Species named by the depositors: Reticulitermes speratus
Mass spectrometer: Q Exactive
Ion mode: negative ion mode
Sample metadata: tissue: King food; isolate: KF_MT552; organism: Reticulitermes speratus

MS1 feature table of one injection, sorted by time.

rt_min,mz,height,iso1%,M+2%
7.30,337.916,5.0e4,-,-
7.30,392.869,4.9e4,-,-
7.30,340.860,4.9e4,-,-
7.30,416.847,4.8e4,-,-
7.30,342.855,4.4e4,-,-
7.30,319.906,4.4e4,-,-
7.30,337.863,4.2e4,-,-
7.30,336.880,3.8e4,-,-
7.30,478.818,3.6e4,-,-
7.30,336.859,3.6e4,-,-
7.30,227.894,3.4e4,-,-
7.30,257.914,3.4e4,-,-
7.30,317.880,3.2e4,-,-
7.30,457.787,2.7e4,-,-
7.30,376.892,2.2e4,-,-
7.30,344.865,2.2e4,-,-
7.30,459.783,2.1e4,-,-
7.30,283.913,1.7e4,-,-
7.30,354.836,1.6e4,-,-
7.30,382.001,1.4e4,-,-
7.34,269.213,1.7e4,-,-
7.34,337.953,1.7e4,-,-
7.34,257.959,1.6e4,-,-
7.34,468.818,1.3e4,-,-
7.34,290.941,1.2e4,-,-
7.34,311.223,1.1e4,-,-
7.34,328.884,9.1e3,-,-
7.38,321.872,1.7e4,-,-
7.38,347.135,1.0e4,-,-
7.38,387.276,9.7e3,-,-
7.38,457.121,9.3e3,-,-
7.41,326.847,2.1e4,-,-
7.41,234.913,1.4e4,-,-
7.41,244.985,1.3e4,-,-
7.41,334.940,1.1e4,-,-
7.41,486.074,1.1e4,-,-
7.48,353.896,1.4e4,-,-
7.48,246.886,1.4e4,-,-
7.48,452.846,1.2e4,-,-
7.51,317.124,1.5e4,-,-
7.51,305.918,1.3e4,-,-
7.51,437.881,1.2e4,-,-
7.51,334.916,1.1e4,-,-
7.51,350.875,1.0e4,-,-
7.55,264.963,1.6e4,-,-
7.55,291.911,1.4e4,-,-
7.55,480.172,1.2e4,-,-
7.55,375.167,1.2e4,-,-
7.55,371.901,9.7e3,-,-
7.55,281.003,9.5e3,-,-
7.57,372.152,1.6e4,-,-
7.57,340.891,1.4e4,-,-
7.57,353.883,1.4e4,-,-
7.57,294.955,1.3e4,-,-
7.57,343.894,9.7e3,-,-
7.61,351.868,1.8e4,-,-
7.61,299.961,1.6e4,-,-
7.61,240.903,1.4e4,-,-
7.64,377.162,4.3e4,-,-
7.64,369.878,1.3e4,-,-
7.64,327.956,1.2e4,-,-
7.64,342.052,1.0e4,-,-
7.67,443.155,2.2e4,-,-
7.67,299.114,1.6e4,-,-
7.67,245.947,1.5e4,-,-
7.67,273.135,1.5e4,-,-
7.67,249.150,1.3e4,-,-
7.67,411.008,1.1e4,-,-
7.67,251.983,1.0e4,-,-
7.71,308.857,1.2e4,-,-
7.71,290.941,1.1e4,-,-
7.71,223.962,1.0e4,-,-
7.71,321.885,9.6e3,-,-
7.75,324.847,1.6e4,-,-
7.78,480.991,1.6e4,-,-
7.78,311.223,1.1e4,-,-
7.78,312.896,9.0e3,-,-
7.81,419.895,1.9e4,-,-
7.81,335.862,1.6e4,-,-
7.81,388.876,1.2e4,-,-
7.81,310.966,1.1e4,-,-
7.81,237.924,9.4e3,-,-
7.81,255.087,8.8e3,-,-
7.85,393.250,4.0e4,-,-
7.85,339.877,1.5e4,-,-
7.85,274.937,1.1e4,-,-
7.88,379.249,2.1e4,-,-
7.88,291.911,1.4e4,-,-
7.88,566.774,1.2e4,-,-
7.91,376.891,2.1e4,-,-
7.91,403.198,1.6e4,-,-
7.91,496.158,1.4e4,-,-
7.91,317.966,1.2e4,-,-
7.91,292.919,1.2e4,-,-
7.91,346.890,1.2e4,-,-
7.95,349.825,1.7e4,-,-
7.95,342.118,1.6e4,-,-
7.95,383.857,1.2e4,-,-
7.95,289.129,1.1e4,-,-
7.95,379.878,9.0e3,-,-
7.95,389.183,9.0e3,-,-
7.98,249.971,1.5e4,-,-
7.98,337.863,1.2e4,-,-
7.98,255.934,1.1e4,-,-
8.02,298.157,1.6e4,-,-
8.02,441.810,1.6e4,-,-
8.02,375.167,1.4e4,-,-
8.02,278.853,1.3e4,-,-
8.02,436.867,1.2e4,-,-
8.02,496.790,1.1e4,-,-
8.02,385.128,9.8e3,-,-
8.05,369.861,3.4e4,-,-
8.05,379.867,1.5e4,-,-
8.05,257.959,1.4e4,-,-
8.05,334.940,1.4e4,-,-
8.05,345.156,1.3e4,-,-
8.05,241.946,1.1e4,-,-
8.05,259.082,9.3e3,-,-
8.08,419.193,1.6e4,-,-
8.08,539.788,1.4e4,-,-
8.08,331.140,1.3e4,-,-
8.08,302.899,1.1e4,-,-
8.08,392.870,1.1e4,-,-
8.08,373.151,1.0e4,-,-
8.11,327.956,1.8e4,-,-
8.11,226.918,1.3e4,-,-
8.14,250.908,1.6e4,-,-
8.14,363.905,1.3e4,-,-
8.14,361.011,1.2e4,-,-
8.14,457.121,1.2e4,-,-
8.17,433.872,4.6e4,-,-
8.17,323.909,4.3e4,-,-
8.17,238.957,3.6e4,-,-
8.17,371.901,3.4e4,-,-
8.17,238.937,3.3e4,-,-
8.17,486.074,3.3e4,-,-
8.17,344.979,3.1e4,-,-
8.17,407.863,2.9e4,-,-
8.21,656.717,2.1e4,-,-
8.21,324.909,1.3e4,-,-
8.21,395.866,1.2e4,-,-
8.21,329.161,1.0e4,-,-
8.24,298.924,1.9e4,-,-
8.24,385.834,1.4e4,-,-
8.24,275.036,1.3e4,-,-
8.24,370.847,1.1e4,-,-
8.27,479.804,1.7e4,-,-
8.27,329.857,1.1e4,-,-
8.27,359.974,1.0e4,-,-
8.31,423.837,1.6e4,-,-
8.31,315.145,1.4e4,-,-
8.31,346.056,1.2e4,-,-
8.31,273.135,1.1e4,-,-
8.31,270.929,1.1e4,-,-
8.31,272.959,1.1e4,-,-
8.34,360.882,1.4e4,-,-
8.37,366.888,2.7e4,-,-
8.37,271.228,2.1e4,-,-
8.37,467.787,1.5e4,-,-
8.37,264.963,1.1e4,-,-
8.40,525.809,1.8e4,-,-
8.40,257.103,1.6e4,-,-
8.40,279.857,1.3e4,-,-
8.40,417.177,1.2e4,-,-
8.40,477.235,1.1e4,-,-
8.44,267.197,4.9e4,-,-
8.44,278.987,1.5e4,-,-
8.44,437.849,1.0e4,-,-
8.47,346.880,1.8e4,-,-
8.47,224.965,1.5e4,-,-
8.51,345.156,1.7e4,-,-
8.51,321.873,1.4e4,-,-
8.51,290.934,1.3e4,-,-
8.51,342.008,1.3e4,-,-
8.51,239.129,1.1e4,-,-
8.55,269.212,1.6e4,-,-
8.55,377.911,1.5e4,-,-
8.55,273.098,1.3e4,-,-
8.55,385.128,1.2e4,-,-
8.55,378.982,1.1e4,-,-
8.55,277.877,1.0e4,-,-
8.55,299.114,1.0e4,-,-
8.58,232.931,3.3e4,-,-
8.58,480.991,1.6e4,-,-
8.58,374.990,1.2e4,-,-
8.58,317.918,1.1e4,-,-
8.61,382.875,1.7e4,-,-
8.61,287.941,1.2e4,-,-
8.61,324.903,1.1e4,-,-
8.61,327.181,1.1e4,-,-
8.61,361.151,1.1e4,-,-
8.61,343.894,1.1e4,-,-
8.64,376.891,1.3e4,-,-
8.64,294.955,1.1e4,-,-
8.64,357.924,1.1e4,-,-
8.64,249.149,1.0e4,-,-
8.67,272.959,1.2e4,-,-
8.67,449.847,1.2e4,-,-
8.71,278.853,1.1e4,-,-
8.71,444.809,1.1e4,-,-
8.74,417.287,2.8e4,-,-
8.74,479.803,1.4e4,-,-
8.78,309.957,1.4e4,-,-
8.78,379.879,1.3e4,-,-
8.78,317.161,1.3e4,-,-
8.78,336.880,1.2e4,-,-
8.78,331.140,1.1e4,-,-
8.81,257.140,1.3e4,-,-
8.81,321.885,1.0e4,-,-
8.85,388.875,1.7e4,-,-
8.92,424.819,2.7e4,-,-
8.92,260.902,1.9e4,-,-
8.92,315.850,1.6e4,-,-
8.92,455.803,1.4e4,-,-
8.92,346.890,9.2e3,-,-
8.96,242.976,1.7e4,-,-
8.96,351.868,1.6e4,-,-
8.96,254.940,1.5e4,-,-
8.96,289.129,1.2e4,-,-
8.96,238.937,1.1e4,-,-
8.99,422.329,4.0e4,-,-
8.99,293.212,2.4e4,-,-
8.99,505.803,2.2e4,-,-
8.99,301.129,1.3e4,-,-
8.99,419.986,1.2e4,-,-
8.99,346.056,1.1e4,-,-
8.99,480.171,9.2e3,-,-
9.03,430.891,1.3e4,-,-
9.03,337.889,1.1e4,-,-
9.03,317.124,1.1e4,-,-
9.03,290.941,9.8e3,-,-
9.06,382.875,1.8e4,-,-
9.06,296.935,1.5e4,-,-
9.06,310.857,1.2e4,-,-
9.10,486.074,1.8e4,-,-
9.10,496.159,1.7e4,-,-
9.10,317.918,1.3e4,-,-
9.10,298.157,1.2e4,-,-
9.10,372.152,1.2e4,-,-
9.10,250.908,1.1e4,-,-
9.10,459.333,1.1e4,-,-
9.10,243.087,1.0e4,-,-
9.13,320.865,1.9e4,-,-
9.13,330.886,1.7e4,-,-
9.13,449.847,1.6e4,-,-
9.13,411.008,1.3e4,-,-
9.13,352.837,1.3e4,-,-
9.13,240.902,1.1e4,-,-
9.13,459.783,1.1e4,-,-
9.13,378.981,1.1e4,-,-
9.13,447.224,9.8e3,-,-
9.16,257.959,2.0e4,-,-
9.16,344.852,1.0e4,-,-
9.16,283.119,1.0e4,-,-
9.16,232.925,9.8e3,-,-
9.16,359.172,9.3e3,-,-
9.20,349.868,2.0e4,-,-
9.20,340.891,1.5e4,-,-
9.20,441.810,1.4e4,-,-
9.20,457.787,1.4e4,-,-
9.20,309.957,1.3e4,-,-
9.20,377.911,1.3e4,-,-
9.20,342.008,1.2e4,-,-
9.20,234.913,9.8e3,-,-
9.20,277.877,8.8e3,-,-
9.23,340.860,2.1e4,-,-
9.23,237.907,1.1e4,-,-
9.23,257.856,1.1e4,-,-
9.23,265.851,9.0e3,-,-
9.23,239.129,8.9e3,-,-
9.30,334.880,1.4e4,-,-
9.30,245.947,1.2e4,-,-
9.30,291.865,1.2e4,-,-
9.33,311.834,9.3e3,-,-
9.37,324.846,1.4e4,-,-
9.37,475.809,1.0e4,-,-
9.37,357.156,9.3e3,-,-
9.37,310.994,9.0e3,-,-
9.40,529.306,3.9e4,-,-
9.40,346.865,1.1e4,-,-
9.40,283.913,9.5e3,-,-
9.40,389.182,8.8e3,-,-
9.43,231.006,1.0e4,-,-
9.47,257.954,2.5e4,-,-
9.47,334.916,1.5e4,-,-
9.47,259.119,1.3e4,-,-
9.47,434.166,1.2e4,-,-
9.47,360.881,1.1e4,-,-
9.50,344.979,2.2e4,-,-
9.50,317.124,1.5e4,-,-
9.50,262.858,1.4e4,-,-
9.50,224.965,1.3e4,-,-
9.50,347.135,9.0e3,-,-
9.54,409.273,5.0e4,-,-
9.54,344.866,1.6e4,-,-
9.54,274.937,1.3e4,-,-
9.54,468.818,1.1e4,-,-
9.54,300.910,9.4e3,-,-
9.58,442.166,2.2e4,-,-
9.58,480.991,1.7e4,-,-
9.58,246.886,1.6e4,-,-
9.58,241.946,1.5e4,-,-
9.58,297.827,1.3e4,-,-
9.58,323.910,1.2e4,-,-
9.58,408.862,1.1e4,-,-
9.62,339.877,1.7e4,-,-
9.62,273.098,1.4e4,-,-
9.62,356.924,1.0e4,-,-
9.62,329.125,1.0e4,-,-
9.65,337.863,1.7e4,-,-
9.65,335.862,1.4e4,-,-
9.65,423.837,1.1e4,-,-
9.65,328.843,1.1e4,-,-
9.65,302.899,1.1e4,-,-
9.65,226.918,9.5e3,-,-
9.68,407.862,2.4e4,-,-
9.68,455.788,1.6e4,-,-
9.68,419.193,1.5e4,-,-
9.68,457.121,1.4e4,-,-
9.68,292.919,1.3e4,-,-
9.68,310.858,1.3e4,-,-
9.72,376.891,1.7e4,-,-
9.72,349.826,1.2e4,-,-
9.72,391.872,1.0e4,-,-
9.78,312.913,1.5e4,-,-
9.78,317.967,1.5e4,-,-
9.78,305.926,1.3e4,-,-
9.78,342.052,1.3e4,-,-
9.78,372.902,1.0e4,-,-
9.78,342.008,9.0e3,-,-
9.82,260.916,1.8e4,-,-
9.82,342.118,1.6e4,-,-
9.82,271.119,1.6e4,-,-
9.82,258.959,1.6e4,-,-
9.82,257.103,1.2e4,-,-
9.85,317.917,1.5e4,-,-
9.85,566.774,1.2e4,-,-
9.89,273.135,1.7e4,-,-
9.89,231.871,1.4e4,-,-
9.89,297.901,1.1e4,-,-
9.89,287.942,9.3e3,-,-
9.92,416.339,2.6e4,-,-
9.92,378.982,1.2e4,-,-
9.92,419.986,1.2e4,-,-
9.92,382.001,9.9e3,-,-
9.95,393.173,2.1e4,-,-
9.95,287.114,2.0e4,-,-
9.95,340.891,1.1e4,-,-
9.95,364.875,1.1e4,-,-
9.95,291.911,1.0e4,-,-
9.95,455.803,9.8e3,-,-
9.98,361.167,5.5e4,-,-
9.98,423.138,5.0e4,-,-
9.98,337.917,2.1e4,-,-
9.98,375.166,1.9e4,-,-
9.98,346.056,1.6e4,-,-
9.98,299.882,1.1e4,-,-
10.01,243.196,2.5e4,-,-
10.01,324.846,1.7e4,-,-
10.01,423.837,1.6e4,-,-
10.01,331.140,1.4e4,-,-
10.01,345.156,1.3e4,-,-
10.01,259.119,1.0e4,-,-
10.05,327.956,1.8e4,-,-
10.05,521.215,1.8e4,-,-
10.05,288.928,1.6e4,-,-
10.05,311.223,1.1e4,-,-
10.08,469.832,1.3e4,-,-
10.08,346.864,1.3e4,-,-
10.08,313.130,9.4e3,-,-
10.12,359.871,1.8e4,-,-
10.12,241.108,1.4e4,-,-
10.12,383.857,1.2e4,-,-
10.12,248.901,1.0e4,-,-
10.15,262.912,2.1e4,-,-
10.15,238.957,1.8e4,-,-
10.15,300.909,1.1e4,-,-
10.15,323.910,9.9e3,-,-
10.19,245.983,1.6e4,-,-
10.19,272.959,1.6e4,-,-
10.19,245.947,1.5e4,-,-
10.19,353.883,1.4e4,-,-
10.19,372.902,1.3e4,-,-
10.19,242.887,1.3e4,-,-
10.19,377.911,1.1e4,-,-
10.19,488.829,1.0e4,-,-
10.19,223.962,9.6e3,-,-
10.22,225.960,1.6e4,-,-
10.22,240.902,1.1e4,-,-
10.25,419.896,1.8e4,-,-
10.25,243.087,1.5e4,-,-
10.25,242.976,1.5e4,-,-
10.25,397.869,1.3e4,-,-
10.25,290.941,9.0e3,-,-
10.28,336.931,5.4e4,-,-
10.28,342.825,4.5e4,-,-
10.28,320.865,4.5e4,-,-
10.28,315.850,4.0e4,-,-
10.28,466.835,3.7e4,-,-
10.28,351.905,3.6e4,-,-
